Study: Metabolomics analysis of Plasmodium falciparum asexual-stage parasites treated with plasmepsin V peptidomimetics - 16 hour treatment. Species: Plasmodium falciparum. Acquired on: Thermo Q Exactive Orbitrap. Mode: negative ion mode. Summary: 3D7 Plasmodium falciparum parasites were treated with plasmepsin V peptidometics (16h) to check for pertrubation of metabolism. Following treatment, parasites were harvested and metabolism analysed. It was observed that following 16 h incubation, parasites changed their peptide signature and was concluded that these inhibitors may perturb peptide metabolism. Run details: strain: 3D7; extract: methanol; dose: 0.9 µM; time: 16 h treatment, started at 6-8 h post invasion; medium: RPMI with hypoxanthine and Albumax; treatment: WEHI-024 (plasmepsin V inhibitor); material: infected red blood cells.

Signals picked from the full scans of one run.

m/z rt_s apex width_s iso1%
524.868 544 7.9e4 11 -
134.047 545 9.8e4 10 -
886.728 545 9.2e4 20 -
560.817 545 6.2e4 7 -
783.464 545 6.1e4 7 -
123.971 546 2.5e5 125 -
652.816 546 9.4e4 19 -
362.107 546 9.1e4 9 -
878.210 546 7.5e4 8 -
838.059 547 1.4e5 9 -
343.073 547 1.3e5 15 -
813.736 547 1.0e5 13 -
122.985 547 7.1e4 10 -
873.381 548 1.4e5 5 -
769.772 548 8.8e4 14 -
1071.977 548 6.4e4 14 -
758.780 549 1.1e5 9 -
188.906 549 1.0e5 8 -
792.246 549 7.4e4 6 -
739.762 549 7.3e4 11 -
800.772 550 7.9e4 10 -
630.835 550 7.1e4 12 -
719.765 552 1.1e5 9 -
1001.333 552 8.4e4 7 -
762.484 552 7.8e4 5 -
864.736 552 7.5e4 11 -
666.782 552 6.6e4 11 -
233.103 553 8.7e4 9 -
181.051 553 8.4e4 11 -
652.790 553 8.0e4 7 -
256.236 553 7.8e4 8 -
727.781 553 7.4e4 19 -
557.294 553 7.2e4 13 -
822.754 554 9.4e4 16 -
580.315 554 9.0e4 9 -
730.787 554 8.0e4 14 -
845.231 554 7.0e4 26 -
115.076 554 5.6e4 26 -
301.141 554 1.5e5 13 -
100.979 554 1.1e5 7 -
